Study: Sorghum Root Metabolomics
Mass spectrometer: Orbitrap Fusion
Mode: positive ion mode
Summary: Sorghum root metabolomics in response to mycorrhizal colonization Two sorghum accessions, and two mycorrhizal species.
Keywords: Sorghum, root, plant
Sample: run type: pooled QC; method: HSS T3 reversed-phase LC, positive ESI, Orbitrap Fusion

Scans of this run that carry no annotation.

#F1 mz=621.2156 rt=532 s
95.010;0.035
112.013;0.042
157.047;0.039
185.042;0.231
201.037;0.107
203.053;0.116
219.063;0.055
231.063;0.051
232.071;1.000
232.097;0.037
233.079;0.334
251.089;0.041
381.117;0.128
395.132;0.177
407.133;0.175
411.129;0.191
459.166;0.103
621.218;0.586

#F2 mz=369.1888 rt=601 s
81.033;0.122
85.028;0.030
91.054;0.044
109.028;0.043
119.049;0.172
147.044;0.312
151.039;0.067
172.185;0.022
175.039;1.000
177.054;0.033
192.041;0.025
207.065;0.907
245.045;0.130
280.073;0.022
291.067;0.031
308.068;0.065
336.064;0.031
369.189;0.182

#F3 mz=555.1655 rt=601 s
117.015;0.037
121.028;0.115
267.064;0.063
268.073;0.271
269.081;0.207
285.079;0.054
295.059;0.054
295.096;0.848
299.092;0.994
373.072;0.060
387.087;0.187
388.095;0.278
389.101;0.078
403.124;0.044
415.119;0.154
419.114;0.122
523.139;0.202
555.165;1.000

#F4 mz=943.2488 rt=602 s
153.018;1.000
177.018;0.082
179.034;0.085
191.034;0.195
195.029;0.087
219.029;0.213
249.040;0.067
261.040;0.118
279.051;0.087
297.064;0.044
341.103;0.234
367.083;0.063
449.125;0.036
493.117;0.063
517.117;0.080
601.139;0.291
625.141;0.037
667.147;0.036

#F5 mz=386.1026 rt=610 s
290.741;0.042
292.060;0.729
296.998;0.038
359.092;1.000
386.103;0.649

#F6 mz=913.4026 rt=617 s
249.145;0.040
293.136;0.151
311.146;0.027
329.085;0.030
353.157;0.082
395.196;0.028
397.147;0.460
477.246;0.234
539.246;1.000

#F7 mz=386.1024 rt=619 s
90.001;0.041
180.921;0.053
292.061;0.771
359.092;1.000
386.103;0.838

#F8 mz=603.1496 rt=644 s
121.028;0.425
153.018;0.027
255.065;0.025
257.081;0.023
267.066;0.046
269.082;0.065
285.076;0.421
295.097;0.914
302.221;0.026
303.086;0.043
363.085;0.068
391.081;0.122
405.097;1.000
405.158;0.030
406.104;0.054
415.118;0.127
541.149;0.908

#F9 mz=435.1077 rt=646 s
137.023;0.053
241.049;0.160
241.073;0.032
270.052;0.115
282.052;0.108
335.053;0.029
403.080;0.087
435.107;1.000

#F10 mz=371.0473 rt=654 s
84.043;0.050
86.903;0.056
106.004;0.059
109.041;0.056
167.069;0.095
276.043;0.177
340.005;0.678
371.047;1.000

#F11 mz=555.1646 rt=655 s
121.028;0.085
255.065;0.306
269.081;0.731
281.081;0.093
283.060;0.070
295.065;0.022
295.097;1.000
299.055;0.141
307.189;0.033
383.092;0.192
387.092;0.021
398.115;0.354
415.119;0.094
419.118;0.036
505.097;0.027
537.154;0.042

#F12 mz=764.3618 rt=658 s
137.132;0.030
231.043;0.071
242.121;0.293
249.222;0.034
277.217;0.152
295.227;0.069
299.142;0.035
325.220;0.042
326.214;0.057
334.219;0.035
335.204;0.066
344.140;0.548
345.148;0.052
352.231;0.237
409.253;0.057
437.248;0.031
455.258;1.000
527.279;0.070

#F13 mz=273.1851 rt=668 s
95.085;0.039
160.887;0.026
176.143;1.000
202.160;0.046
204.175;0.117
256.214;0.042

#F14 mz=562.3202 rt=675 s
103.057;0.033
270.985;0.037
422.731;0.042
500.315;0.052
526.300;0.227
544.310;0.179
562.320;1.000

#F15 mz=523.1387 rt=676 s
173.133;0.041
229.283;0.044
255.065;0.138
269.082;0.045
353.914;0.031
383.093;0.053
403.083;0.117
479.114;0.076
523.137;1.000

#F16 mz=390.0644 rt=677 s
153.018;1.000
196.043;0.154
238.055;0.031
348.054;0.049
370.313;0.022
372.056;0.061

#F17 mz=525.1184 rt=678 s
255.065;0.795
271.060;0.485
399.086;0.891
400.094;1.000
480.545;0.048
525.120;0.769

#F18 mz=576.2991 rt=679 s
221.769;0.043
310.856;0.038
489.078;0.041
512.282;0.051
540.278;0.081
558.291;0.202
576.299;1.000

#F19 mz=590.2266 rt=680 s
81.033;0.025
85.028;0.052
109.028;0.031
122.027;0.077
127.038;0.037
159.029;0.039
165.091;0.063
169.068;0.029
197.063;1.000
211.079;0.021
213.020;0.025
221.153;0.038
230.049;0.024
253.126;0.186
269.084;0.398
286.111;0.520
401.982;0.021
588.692;0.022

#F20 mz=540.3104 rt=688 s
102.091;0.037
118.086;0.199
121.101;0.028
143.027;0.514
165.128;0.043
168.059;0.248
169.067;0.045
184.091;0.033
201.093;0.342
202.101;0.112
231.211;0.042
249.221;0.062
277.216;0.143
295.227;0.063
437.248;0.037
463.286;0.258
478.310;0.807
496.321;1.000

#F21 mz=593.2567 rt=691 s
93.032;0.033
98.985;0.031
100.075;0.035
106.145;0.031
117.109;0.032
159.159;0.035
269.079;0.048
271.043;0.184
289.052;0.074
299.677;0.032
314.766;0.038
327.193;0.054
345.204;1.000
459.489;0.039
504.468;0.039
549.269;0.128
593.261;0.122

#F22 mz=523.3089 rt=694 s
80.913;0.045
120.036;0.049
189.164;0.124
200.097;0.051
203.143;0.542
207.174;0.167
269.081;0.084
341.747;0.064
385.107;0.068
387.086;0.596
398.112;0.051
425.341;1.000

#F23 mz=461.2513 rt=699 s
90.106;0.036
271.211;0.040
299.092;0.240
429.841;0.052
461.251;1.000

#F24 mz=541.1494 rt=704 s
121.028;0.120
255.065;0.503
269.081;0.490
281.081;1.000
295.059;0.025
383.091;0.408
384.099;0.361
401.102;0.105
403.081;0.038
405.097;0.028
421.092;0.025
523.132;0.119

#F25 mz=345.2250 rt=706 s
97.805;0.039
141.108;0.039
173.497;0.130
173.516;0.201
345.225;1.000

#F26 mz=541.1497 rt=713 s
121.028;0.951
255.066;1.000
269.081;0.072
281.081;0.029
295.097;0.936
415.118;0.071
421.129;0.044
523.140;0.054

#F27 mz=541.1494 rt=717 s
121.028;0.800
255.065;1.000
255.096;0.024
269.080;0.080
281.079;0.028
295.096;0.796
309.039;0.029
405.058;0.029
415.117;0.060
421.128;0.048
523.140;0.057

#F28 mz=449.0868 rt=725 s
255.065;0.659
267.065;1.000
399.161;0.059
431.077;0.107
449.088;0.201

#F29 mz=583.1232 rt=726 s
110.857;0.054
151.039;1.000
161.892;0.048
182.018;0.053
299.237;0.119
317.247;0.084
493.129;0.126
509.126;0.076
537.119;0.242
565.104;0.101

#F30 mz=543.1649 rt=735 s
255.034;0.034
255.065;1.000
255.096;0.023
269.081;0.032
281.081;0.862
407.113;0.040
417.135;0.242

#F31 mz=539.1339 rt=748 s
198.092;0.052
255.065;0.320
269.081;0.472
271.061;0.138
285.076;0.565
316.165;0.052
337.013;0.065
399.087;1.000
400.094;0.939
539.133;0.471

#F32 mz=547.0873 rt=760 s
147.044;0.068
257.044;0.199
263.055;1.000
289.360;0.055
547.087;0.794

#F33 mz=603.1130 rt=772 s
153.018;1.000
301.034;0.131
302.042;0.090
456.996;0.047
599.413;0.044

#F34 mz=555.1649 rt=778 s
121.028;0.438
269.081;1.000
295.097;0.838
415.118;0.072
435.145;0.043
537.153;0.059

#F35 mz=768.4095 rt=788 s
231.043;0.062
267.827;0.062
318.783;0.059
397.309;0.063
425.304;0.094
466.315;0.158
482.309;0.388
500.319;0.233
567.325;0.309
581.303;0.081
585.336;1.000
603.348;0.494
657.357;0.112

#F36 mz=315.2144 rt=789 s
218.190;1.000
244.205;0.046
246.222;0.116

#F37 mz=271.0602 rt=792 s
94.896;0.036
124.113;0.033
185.824;0.039
256.738;0.036
271.060;1.000

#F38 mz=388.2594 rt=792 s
94.683;0.050
173.497;0.197
173.516;0.485
221.130;0.048
304.202;0.236
388.259;1.000

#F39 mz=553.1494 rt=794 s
255.064;0.107
261.165;0.040
269.081;0.404
285.075;0.158
299.091;0.525
398.080;0.051
399.083;0.079
413.102;1.000
413.164;0.066
414.110;0.767
553.149;0.355

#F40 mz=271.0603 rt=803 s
101.872;0.030
173.061;0.036
173.499;0.104
173.518;0.132
191.525;0.028
271.060;1.000

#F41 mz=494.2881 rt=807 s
173.020;0.042
276.241;0.042
304.263;0.298
322.274;1.000
390.128;0.048
434.380;0.042

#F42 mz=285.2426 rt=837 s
81.069;0.181
95.085;0.235
242.057;0.625
270.053;1.000

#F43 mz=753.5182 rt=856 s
294.190;0.026
295.192;0.020
302.186;0.025
303.189;0.042
304.192;0.020
376.260;0.440
377.263;1.000
378.266;0.991
379.268;0.424
395.273;0.027
396.277;0.025

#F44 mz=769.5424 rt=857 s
127.139;0.035
303.190;0.048
355.844;0.037
376.260;0.405
377.263;1.000
377.317;0.049
378.266;0.996
379.269;0.433
395.740;0.041
404.740;0.035

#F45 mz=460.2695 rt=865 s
104.881;0.044
107.085;0.065
119.085;1.000
135.080;0.283

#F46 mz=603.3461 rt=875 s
127.114;0.063
466.314;0.290
482.305;0.085
484.326;0.369
567.326;0.131
585.336;1.000
603.347;0.679

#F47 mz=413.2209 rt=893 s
90.816;0.184
98.394;0.204
104.879;0.182
112.347;0.237
155.538;0.195
173.498;0.404
173.517;1.000
340.151;0.297
365.625;0.234

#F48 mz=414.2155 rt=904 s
91.393;0.069
98.519;0.055
107.715;0.058
121.711;0.066
173.497;0.245
173.516;0.585
324.397;0.060
378.543;0.060
414.217;1.000

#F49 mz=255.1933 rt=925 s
81.070;0.616
83.085;1.000
93.069;0.583
95.085;0.600
97.064;0.416
97.101;0.597
107.085;0.676
109.100;0.475
135.117;0.641

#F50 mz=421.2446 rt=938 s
82.905;0.029
104.851;0.023
145.103;0.036
207.138;0.037
235.119;0.039
236.127;0.097
253.129;0.054
263.113;0.041
290.188;0.033
291.194;1.000
375.252;0.070
376.260;0.312
383.187;0.027

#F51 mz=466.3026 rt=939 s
90.884;0.044
100.952;0.043
144.161;0.046
235.121;0.078
236.126;0.067
291.194;1.000
375.251;0.239

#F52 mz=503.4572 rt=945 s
123.116;0.285
230.186;0.047
239.139;0.051
256.723;0.052
364.321;0.257
430.368;1.000
503.458;0.173

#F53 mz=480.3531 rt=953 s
155.010;0.060
155.070;0.144
308.296;0.198
339.289;1.000

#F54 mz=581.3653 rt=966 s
285.300;0.045
337.025;0.121
366.993;0.048
393.086;0.054
410.186;0.053
581.366;1.000

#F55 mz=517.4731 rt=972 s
81.069;0.059
123.116;0.670
378.337;0.107
444.383;1.000
517.474;0.463

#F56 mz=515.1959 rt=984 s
108.865;0.034
160.938;0.030
204.248;0.029
272.325;0.031
341.930;0.031
515.195;1.000

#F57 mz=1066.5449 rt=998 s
196.235;0.032
215.982;0.060
310.171;0.061
313.277;0.033
326.166;0.038
328.180;0.258
346.191;0.140
384.208;0.056
454.212;1.000
573.398;0.032
701.806;0.032
